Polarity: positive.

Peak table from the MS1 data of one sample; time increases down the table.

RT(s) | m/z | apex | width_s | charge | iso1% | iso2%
349 | 1310.593 | 2.3e1 | 3 | - | - | -
349 | 335.144 | 1.4e1 | 4 | - | - | -
350 | 186.965 | 4.7e1 | 10 | - | - | -
350 | 1048.070 | 2.4e1 | 4 | - | - | -
350 | 115.969 | 1.8e1 | 7 | - | - | -
351 | 141.966 | 6.5e1 | 15 | - | - | -
351 | 156.971 | 1.3e1 | 4 | - | - | -
351 | 113.969 | 8.9e1 | 13 | - | - | -
352 | 100.510 | 2.1e1 | 6 | - | - | -
353 | 1314.904 | 1.6e1 | 5 | - | - | -
353 | 508.175 | 3.7e1 | 2 | - | - | -
354 | 472.277 | 3.6e1 | 4 | - | - | -
354 | 139.040 | 4.9e1 | 4 | - | - | -
354 | 121.031 | 2.4e1 | 3 | - | - | -
356 | 1310.433 | 3.6e1 | 4 | - | - | -
356 | 1716.261 | 2.0e1 | 4 | - | - | -
358 | 128.957 | 6.9e1 | 10 | - | - | -
359 | 687.209 | 1.1e2 | 4 | - | - | -
360 | 1491.546 | 4.4e1 | 4 | - | - | -
360 | 1463.391 | 2.2e1 | 4 | - | - | -
361 | 1209.470 | 2.1e1 | 3 | - | - | -
361 | 130.974 | 7.4e1 | 6 | - | - | -
361 | 1490.499 | 1.4e1 | 4 | - | - | -
362 | 469.126 | 8.5e1 | 3 | - | - | -
362 | 631.179 | 6.9e1 | 5 | - | - | -
362 | 169.991 | 1.5e1 | 3 | - | - | -
364 | 659.213 | 9.1e1 | 4 | 1 | 44 | -
364 | 186.961 | 4.1e1 | 4 | - | - | -
364 | 100.510 | 1.9e1 | 4 | - | - | -
364 | 139.991 | 1.8e1 | 4 | - | - | -
365 | 111.022 | 6.9e1 | 35 | - | - | -
365 | 110.021 | 1.9e1 | 8 | - | - | -
365 | 1310.577 | 1.6e1 | 6 | - | - | -
366 | 145.940 | 1.1e1 | 4 | - | - | -
368 | 130.972 | 7.2e1 | 15 | - | - | -
368 | 865.269 | 1.7e1 | 5 | - | - | -
368 | 1465.382 | 1.2e1 | 4 | - | - | -
368 | 115.968 | 1.8e1 | 5 | - | - | -
368 | 493.131 | 1.4e1 | 5 | - | - | -
369 | 186.967 | 5.4e1 | 9 | - | - | -
370 | 111.982 | 2.3e1 | 6 | - | - | -
371 | 112.014 | 2.7e1 | 5 | - | - | -
371 | 100.511 | 1.5e1 | 4 | - | - | -
372 | 114.973 | 1.4e1 | 7 | - | - | -
374 | 1459.906 | 1.4e1 | 4 | - | - | -
376 | 113.969 | 7.6e1 | 18 | - | - | -
376 | 130.970 | 6.5e1 | 5 | - | - | -
376 | 117.964 | 2.0e1 | 4 | - | - | -
376 | 1209.376 | 1.4e1 | 5 | - | - | -
376 | 100.509 | 1.3e1 | 6 | - | - | -
376 | 331.078 | 1.5e1 | 5 | - | - | -
377 | 141.966 | 5.2e1 | 5 | - | - | -
377 | 690.229 | 2.9e1 | 4 | - | - | -
377 | 172.001 | 2.5e1 | 8 | - | - | -
377 | 115.964 | 1.8e1 | 5 | - | - | -
377 | 112.960 | 1.6e1 | 6 | - | - | -
377 | 186.965 | 4.4e1 | 5 | - | - | -
377 | 184.988 | 1.3e1 | 3 | - | - | -
378 | 1705.821 | 1.5e1 | 6 | - | - | -
379 | 430.134 | 9.6e1 | 5 | - | - | -
379 | 161.144 | 2.7e1 | 3 | - | - | -
379 | 126.966 | 6.6e0 | 4 | - | - | -
379 | 399.209 | 8.2e1 | 4 | - | - | -
379 | 128.956 | 7.4e1 | 24 | - | - | -
379 | 156.971 | 1.2e1 | 6 | - | - | -
379 | 139.991 | 1.2e1 | 5 | - | - | -
380 | 301.250 | 4.5e1 | 3 | - | - | -
380 | 974.202 | 1.0e1 | 4 | - | - | -
381 | 111.526 | 1.2e1 | 4 | - | - | -
381 | 669.213 | 3.8e1 | 3 | - | - | -
381 | 515.134 | 2.6e1 | 3 | - | - | -
382 | 478.160 | 8.2e1 | 3 | - | - | -
383 | 141.969 | 5.9e1 | 5 | - | - | -
384 | 111.991 | 2.6e1 | 3 | - | - | -
384 | 299.258 | 1.2e1 | 3 | - | - | -
385 | 113.967 | 6.9e1 | 19 | 1 | 16 | -
385 | 110.018 | 2.3e1 | 5 | - | - | -
386 | 284.073 | 3.7e1 | 3 | - | - | -
386 | 159.125 | 2.8e1 | 6 | - | - | -
386 | 172.001 | 2.0e1 | 6 | - | - | -
386 | 112.015 | 4.2e1 | 5 | - | - | -
388 | 419.104 | 5.5e1 | 4 | - | - | -
388 | 1468.966 | 1.3e1 | 6 | - | - | -
388 | 117.942 | 1.2e1 | 4 | - | - | -
388 | 241.880 | 9.1e0 | 4 | - | - | -
388 | 419.116 | 4.6e1 | 4 | - | - | -
388 | 405.119 | 3.6e1 | 4 | - | - | -
390 | 149.948 | 1.0e1 | 5 | - | - | -
390 | 111.519 | 8.1e0 | 4 | - | - | -
391 | 1460.892 | 8.1e0 | 3 | - | - | -
392 | 130.971 | 8.2e1 | 15 | - | - | -
392 | 140.004 | 1.2e1 | 5 | - | - | -
393 | 111.987 | 2.2e1 | 3 | - | - | -
394 | 558.283 | 1.0e1 | 3 | - | - | -
394 | 690.362 | 6.1e0 | 5 | - | - | -
395 | 143.966 | 1.9e1 | 5 | - | - | -
397 | 186.966 | 6.0e1 | 9 | - | - | -
397 | 729.372 | 1.7e1 | 4 | - | - | -
398 | 549.326 | 6.0e1 | 4 | - | - | -
398 | 803.330 | 1.0e1 | 4 | - | - | -
398 | 182.988 | 2.1e1 | 3 | - | - | -
399 | 111.521 | 1.0e1 | 5 | - | - | -
399 | 130.972 | 7.6e1 | 20 | - | - | -
399 | 139.998 | 1.6e1 | 5 | - | - | -
401 | 1143.405 | 8.1e0 | 5 | - | - | -
401 | 115.971 | 2.7e1 | 6 | - | - | -
401 | 145.935 | 1.6e1 | 5 | - | - | -
402 | 111.513 | 9.8e0 | 3 | - | - | -
404 | 112.020 | 4.1e1 | 14 | - | - | -
404 | 159.116 | 1.5e1 | 4 | - | - | -
405 | 1023.635 | 1.2e1 | 3 | - | - | -
406 | 154.994 | 2.1e1 | 8 | - | - | -
406 | 111.986 | 2.6e1 | 4 | - | - | -
407 | 141.001 | 7.2e0 | 5 | - | - | -
408 | 1461.686 | 4.8e1 | 6 | - | - | -
409 | 113.968 | 8.0e1 | 37 | - | - | -
411 | 1461.657 | 5.0e1 | 3 | - | - | -
411 | 1469.414 | 1.5e1 | 3 | - | - | -
411 | 102.089 | 8.0e0 | 3 | - | - | -
413 | 111.022 | 9.2e1 | 32 | - | - | -
413 | 102.032 | 7.1e0 | 7 | - | - | -
414 | 169.990 | 2.3e1 | 6 | - | - | -
415 | 128.961 | 7.7e1 | 5 | - | - | -
415 | 111.987 | 3.0e1 | 6 | - | - | -
416 | 126.963 | 1.6e1 | 3 | - | - | -
416 | 1294.702 | 4.1e0 | 4 | - | - | -
416 | 115.968 | 2.2e1 | 6 | - | - | -
417 | 415.169 | 5.1e1 | 5 | - | - | -
417 | 128.955 | 7.7e1 | 13 | - | - | -
417 | 114.073 | 1.5e1 | 3 | - | - | -
417 | 172.004 | 1.4e1 | 5 | - | - | -
419 | 599.318 | 5.0e1 | 5 | - | - | -
419 | 159.968 | 1.7e1 | 6 | - | - | -
419 | 102.095 | 8.7e0 | 4 | - | - | -
419 | 557.173 | 3.6e1 | 3 | - | - | -
421 | 186.966 | 5.2e1 | 5 | - | - | -
421 | 498.133 | 2.6e1 | 4 | - | - | -
421 | 139.988 | 2.0e1 | 5 | - | - | -
421 | 149.946 | 7.4e0 | 5 | - | - | -
421 | 1143.262 | 4.1e0 | 3 | - | - | -
422 | 130.972 | 8.0e1 | 9 | - | - | -
422 | 145.931 | 1.3e1 | 3 | - | - | -
422 | 114.075 | 8.1e0 | 5 | - | - | -
422 | 110.021 | 2.4e1 | 9 | - | - | -
422 | 141.005 | 8.3e0 | 6 | - | - | -
423 | 111.021 | 9.2e1 | 21 | - | - | -
423 | 117.938 | 1.1e1 | 4 | - | - | -
424 | 111.519 | 1.1e1 | 9 | - | - | -
424 | 128.958 | 7.5e1 | 9 | - | - | -
424 | 141.966 | 6.4e1 | 18 | - | - | -
424 | 330.092 | 3.2e1 | 3 | - | - | -
425 | 111.984 | 3.1e1 | 14 | - | - | -
425 | 171.996 | 2.1e1 | 10 | - | - | -
425 | 115.970 | 1.9e1 | 4 | - | - | -
426 | 154.994 | 1.8e1 | 4 | - | - | -
428 | 346.263 | 6.0e1 | 6 | - | - | -
428 | 257.200 | 7.9e1 | 6 | - | - | -
428 | 135.121 | 3.9e1 | 4 | - | - | -
428 | 111.081 | 8.1e0 | 5 | - | - | -
429 | 385.166 | 1.1e2 | 6 | - | - | -
429 | 365.148 | 8.5e1 | 3 | - | - | -
429 | 213.159 | 7.4e1 | 7 | - | - | -
429 | 387.161 | 4.9e1 | 3 | - | - | -
429 | 603.444 | 3.2e1 | 4 | - | - | -
429 | 374.278 | 1.5e1 | 3 | - | - | -
429 | 213.152 | 7.4e1 | 4 | - | - | -
429 | 159.121 | 6.1e1 | 6 | - | - | -
429 | 133.105 | 3.1e1 | 7 | - | - | -
429 | 167.143 | 2.6e1 | 4 | - | - | -
429 | 332.084 | 2.2e1 | 3 | - | - | -
429 | 143.971 | 1.3e1 | 4 | - | - | -
430 | 1461.891 | 4.1e1 | 4 | - | - | -
430 | 733.343 | 2.1e1 | 4 | - | - | -
430 | 307.098 | 7.1e1 | 4 | - | - | -
430 | 365.142 | 6.0e1 | 4 | - | - | -
431 | 141.964 | 4.6e1 | 3 | - | - | -
431 | 498.169 | 3.9e1 | 4 | - | - | -
432 | 497.156 | 9.6e1 | 5 | - | - | -
432 | 159.962 | 1.0e1 | 4 | - | - | -
432 | 114.070 | 8.1e0 | 2 | - | - | -
432 | 112.016 | 3.5e1 | 6 | - | - | -
433 | 169.983 | 2.1e1 | 7 | - | - | -
434 | 171.998 | 1.5e1 | 5 | - | - | -
434 | 112.961 | 2.1e1 | 3 | - | - | -
434 | 114.077 | 1.0e1 | 4 | - | - | -
435 | 201.006 | 5.1e0 | 4 | - | - | -
436 | 143.967 | 1.8e1 | 4 | - | - | -
437 | 113.018 | 6.5e0 | 3 | - | - | -
438 | 115.969 | 3.2e1 | 6 | - | - | -
438 | 258.888 | 1.5e1 | 3 | - | - | -
438 | 549.185 | 1.2e1 | 4 | - | - | -
438 | 165.986 | 8.1e0 | 8 | - | - | -
438 | 141.962 | 7.2e1 | 8 | - | - | -
438 | 100.511 | 2.4e1 | 7 | - | - | -
438 | 1029.489 | 5.1e0 | 4 | - | - | -
439 | 135.080 | 5.1e0 | 5 | - | - | -
440 | 159.965 | 1.3e1 | 5 | - | - | -
441 | 113.968 | 8.0e1 | 20 | - | - | -
441 | 186.960 | 5.3e1 | 3 | - | - | -
441 | 111.983 | 3.0e1 | 6 | - | - | -
442 | 139.986 | 2.1e1 | 6 | - | - | -
443 | 396.230 | 6.3e1 | 6 | - | - | -
443 | 127.041 | 2.3e1 | 4 | - | - | -
444 | 112.957 | 1.5e1 | 9 | - | - | -
444 | 200.003 | 7.1e0 | 4 | - | - | -
444 | 1281.058 | 5.1e0 | 5 | - | - | -
445 | 401.191 | 5.8e1 | 3 | - | - | -
445 | 111.525 | 1.1e1 | 4 | - | - | -
445 | 112.522 | 9.1e0 | 2 | - | - | -
445 | 110.020 | 3.2e1 | 9 | - | - | -
445 | 114.971 | 1.3e1 | 6 | - | - | -
446 | 112.018 | 4.7e1 | 7 | - | - | -
446 | 171.997 | 2.5e1 | 5 | - | - | -
448 | 182.988 | 2.0e1 | 4 | - | - | -
448 | 102.509 | 4.1e0 | 3 | - | - | -
450 | 323.089 | 8.6e1 | 5 | - | - | -
450 | 510.191 | 4.6e1 | 4 | - | - | -
450 | 112.013 | 4.2e1 | 3 | - | - | -
450 | 211.146 | 3.5e1 | 5 | - | - | -
450 | 511.208 | 2.2e1 | 3 | - | - | -
451 | 100.508 | 1.7e1 | 7 | - | - | -
452 | 112.018 | 4.2e1 | 13 | - | - | -
452 | 115.971 | 2.3e1 | 8 | - | - | -
453 | 613.314 | 9.2e1 | 5 | - | - | -
454 | 489.377 | 4.3e1 | 4 | - | - | -
454 | 107.088 | 2.2e1 | 4 | - | - | -
454 | 428.197 | 1.0e1 | 5 | - | - | -
454 | 362.300 | 6.9e1 | 7 | - | - | -
454 | 133.107 | 5.0e1 | 4 | - | - | -
454 | 167.149 | 4.3e1 | 9 | - | - | -
454 | 769.326 | 1.9e1 | 4 | - | - | -
454 | 251.141 | 1.8e1 | 5 | - | - | -
454 | 1137.120 | 1.5e1 | 5 | - | - | -
455 | 387.172 | 1.0e2 | 3 | - | - | -
455 | 159.123 | 7.3e1 | 7 | 1 | 21 | -
455 | 1461.948 | 6.5e1 | 2 | - | - | -
455 | 712.428 | 4.9e1 | 5 | - | - | -
455 | 389.172 | 4.6e1 | 7 | - | - | -
455 | 125.099 | 2.6e1 | 5 | - | - | -
455 | 105.071 | 1.5e1 | 8 | - | - | -
455 | 267.076 | 6.4e1 | 5 | - | - | -
455 | 151.120 | 3.0e1 | 3 | - | - | -
457 | 1098.547 | 2.4e1 | 4 | - | - | -
457 | 167.143 | 2.4e1 | 6 | - | - | -
457 | 100.513 | 1.3e1 | 3 | - | - | -
458 | 172.980 | 1.0e1 | 9 | - | - | -
458 | 135.122 | 5.0e1 | 9 | - | - | -
459 | 211.149 | 1.1e1 | 3 | - | - | -
459 | 135.119 | 6.1e1 | 5 | - | - | -
459 | 180.154 | 6.0e1 | 9 | - | - | -
459 | 535.310 | 2.8e1 | 4 | - | - | -
460 | 162.143 | 6.5e1 | 3 | - | - | -
460 | 237.152 | 6.4e1 | 4 | - | - | -
460 | 121.104 | 2.6e1 | 4 | - | - | -
461 | 107.089 | 1.6e1 | 5 | - | - | -
461 | 126.958 | 7.1e0 | 4 | - | - | -
461 | 273.090 | 3.9e1 | 4 | - | - | -
462 | 271.093 | 8.5e1 | 4 | - | - | -
462 | 280.098 | 3.4e1 | 4 | - | - | -
462 | 110.023 | 2.5e1 | 13 | - | - | -
462 | 487.253 | 2.0e1 | 3 | - | - | -
462 | 114.069 | 5.1e0 | 3 | - | - | -
462 | 504.240 | 1.6e1 | 5 | - | - | -
463 | 133.109 | 3.1e1 | 4 | - | - | -
463 | 143.115 | 4.1e0 | 4 | - | - | -
464 | 269.094 | 1.0e2 | 4 | - | - | -
464 | 172.003 | 1.4e1 | 6 | - | - | -
466 | 110.019 | 2.4e1 | 7 | - | - | -
466 | 105.077 | 7.1e0 | 3 | - | - | -
466 | 125.991 | 3.6e0 | 2 | - | - | -
467 | 100.511 | 2.3e1 | 6 | - | - | -
468 | 171.996 | 1.8e1 | 4 | - | - | -
468 | 112.016 | 5.0e1 | 5 | - | - | -
468 | 112.966 | 1.3e1 | 5 | - | - | -
468 | 127.975 | 1.1e1 | 10 | - | - | -
468 | 126.958 | 8.1e0 | 3 | - | - | -
469 | 155.994 | 1.3e1 | 4 | - | - | -
469 | 947.424 | 3.0e0 | 5 | - | - | -
469 | 153.992 | 6.1e0 | 5 | - | - | -
470 | 141.962 | 7.5e1 | 6 | - | - | -
470 | 117.963 | 9.5e0 | 3 | - | - | -
470 | 149.955 | 7.1e0 | 7 | - | - | -
470 | 100.016 | 8.1e0 | 2 | - | - | -
471 | 159.976 | 1.7e1 | 5 | - | - | -
471 | 126.964 | 1.0e1 | 3 | - | - | -
471 | 139.992 | 2.6e1 | 8 | - | - | -
472 | 145.934 | 1.7e1 | 6 | - | - | -
473 | 128.956 | 7.8e1 | 47 | - | - | -
473 | 114.080 | 8.1e0 | 4 | - | - | -
474 | 550.324 | 7.5e1 | 6 | - | - | -
474 | 602.357 | 2.4e1 | 9 | - | - | -
474 | 143.980 | 1.5e1 | 2 | - | - | -
474 | 130.971 | 9.0e1 | 70 | - | - | -
475 | 141.968 | 8.3e1 | 4 | - | - | -
475 | 186.965 | 6.2e1 | 7 | - | - | -
475 | 301.262 | 6.2e1 | 10 | - | - | -
475 | 283.247 | 4.1e1 | 4 | - | - | -
475 | 638.248 | 8.9e1 | 4 | - | - | -
475 | 1136.964 | 9.1e0 | 3 | - | - | -
476 | 299.243 | 2.2e1 | 4 | - | - | -
476 | 114.973 | 1.4e1 | 6 | - | - | -
476 | 111.988 | 3.0e1 | 7 | - | - | -
476 | 172.003 | 2.3e1 | 9 | - | - | -
476 | 112.958 | 1.6e1 | 3 | - | - | -
476 | 548.291 | 9.5e0 | 4 | - | - | -
477 | 165.987 | 1.0e1 | 3 | - | - | -
477 | 200.008 | 8.1e0 | 3 | - | - | -
478 | 186.969 | 7.0e1 | 5 | - | - | -
478 | 140.995 | 1.3e1 | 5 | - | - | -
479 | 155.004 | 2.2e1 | 7 | - | - | -
479 | 223.995 | 5.1e0 | 4 | - | - | -
480 | 114.079 | 9.1e0 | 7 | - | - | -
481 | 139.992 | 2.9e1 | 5 | - | - | -
482 | 113.968 | 7.0e1 | 6 | - | - | -
482 | 145.951 | 1.9e1 | 3 | - | - | -
482 | 302.258 | 1.0e1 | 4 | - | - | -
482 | 112.018 | 4.5e1 | 7 | - | - | -
482 | 577.185 | 9.1e0 | 5 | - | - | -
482 | 139.030 | 8.2e0 | 4 | - | - | -
482 | 275.202 | 6.9e0 | 5 | - | - | -
484 | 111.985 | 3.2e1 | 13 | - | - | -
484 | 576.160 | 1.7e1 | 3 | - | - | -
484 | 156.974 | 1.5e1 | 4 | - | - | -
484 | 1285.984 | 6.1e0 | 3 | - | - | -
484 | 236.939 | 6.1e0 | 4 | - | - | -
484 | 313.298 | 4.1e0 | 4 | - | - | -
485 | 157.043 | 4.1e0 | 6 | - | - | -
485 | 141.965 | 6.6e1 | 12 | - | - | -
485 | 113.016 | 8.5e0 | 4 | - | - | -
486 | 199.989 | 1.1e1 | 3 | - | - | -
487 | 112.019 | 5.6e1 | 6 | - | - | -
487 | 155.990 | 9.1e0 | 5 | - | - | -
487 | 113.028 | 5.1e0 | 4 | - | - | -
487 | 109.032 | 4.1e0 | 5 | - | - | -
488 | 167.995 | 5.1e0 | 4 | - | - | -
489 | 182.981 | 2.3e1 | 6 | - | - | -
489 | 114.072 | 8.1e0 | 6 | - | - | -
490 | 122.961 | 3.0e0 | 7 | - | - | -
491 | 1023.237 | 6.1e0 | 3 | - | - | -
491 | 101.003 | 4.1e0 | 3 | - | - | -
491 | 141.967 | 8.1e1 | 8 | - | - | -
491 | 102.508 | 6.1e0 | 3 | - | - | -
492 | 130.969 | 7.0e1 | 2 | - | - | -
492 | 114.968 | 1.1e1 | 7 | - | - | -
492 | 157.001 | 1.3e1 | 3 | - | - | -
493 | 112.015 | 5.5e1 | 10 | - | - | -
493 | 258.902 | 1.6e1 | 3 | - | - | -
493 | 195.138 | 8.4e0 | 4 | - | - | -
494 | 110.018 | 3.2e1 | 9 | - | - | -
494 | 111.526 | 1.4e1 | 9 | - | - | -
494 | 1465.141 | 5.1e0 | 6 | - | - | -
494 | 129.034 | 3.0e0 | 4 | - | - | -
494 | 171.991 | 1.5e1 | 6 | - | - | -
495 | 241.891 | 2.5e1 | 6 | - | - | -
495 | 117.936 | 1.2e1 | 9 | - | - | -
495 | 156.968 | 1.1e1 | 4 | - | - | -
495 | 128.956 | 7.8e1 | 14 | - | - | -
496 | 211.175 | 1.0e1 | 3 | - | - | -
496 | 169.982 | 2.6e1 | 4 | - | - | -
497 | 137.990 | 1.5e1 | 2 | - | - | -
497 | 127.970 | 6.7e0 | 3 | - | - | -
497 | 113.968 | 9.4e1 | 28 | - | - | -
497 | 154.996 | 2.9e1 | 5 | - | - | -
498 | 100.011 | 7.1e0 | 8 | - | - | -
499 | 114.968 | 1.1e1 | 3 | - | - | -
500 | 113.019 | 9.6e0 | 5 | - | - | -
501 | 128.954 | 8.2e1 | 20 | - | - | -
501 | 117.969 | 8.6e0 | 5 | - | - | -
502 | 164.006 | 6.1e0 | 6 | - | - | -
502 | 107.072 | 4.6e0 | 6 | - | - | -
502 | 185.985 | 4.4e0 | 4 | - | - | -
502 | 139.989 | 3.4e1 | 4 | - | - | -
502 | 142.984 | 7.1e0 | 5 | - | - | -
503 | 149.132 | 1.3e1 | 2 | - | - | -
503 | 131.978 | 6.1e0 | 5 | - | - | -
504 | 111.523 | 1.6e1 | 13 | - | - | -
504 | 114.973 | 1.5e1 | 5 | - | - | -
504 | 947.417 | 3.0e0 | 5 | - | - | -
504 | 169.982 | 2.2e1 | 3 | - | - | -
505 | 128.958 | 8.2e1 | 8 | - | - | -
506 | 1137.422 | 8.1e0 | 5 | - | - | -
506 | 153.026 | 6.1e0 | 6 | - | - | -
506 | 101.505 | 5.8e0 | 4 | - | - | -
506 | 110.971 | 4.1e0 | 5 | - | - | -
506 | 236.973 | 5.1e0 | 4 | - | - | -
507 | 171.998 | 2.0e1 | 3 | - | - | -
508 | 158.007 | 6.1e0 | 8 | - | - | -
508 | 101.011 | 6.1e0 | 4 | - | - | -
509 | 130.971 | 8.2e1 | 17 | - | - | -
509 | 112.961 | 2.1e1 | 7 | - | - | -
510 | 182.977 | 2.8e1 | 4 | - | - | -
511 | 155.991 | 7.1e0 | 3 | - | - | -
512 | 172.004 | 2.1e1 | 3 | - | - | -
512 | 113.028 | 9.1e0 | 4 | - | - | -
513 | 112.512 | 7.5e0 | 7 | - | - | -
513 | 130.011 | 5.1e0 | 4 | - | - | -
514 | 171.159 | 8.1e0 | 8 | - | - | -
514 | 172.002 | 1.8e1 | 7 | - | - | -
514 | 153.025 | 4.1e0 | 4 | - | - | -
515 | 111.529 | 1.5e1 | 4 | - | - | -
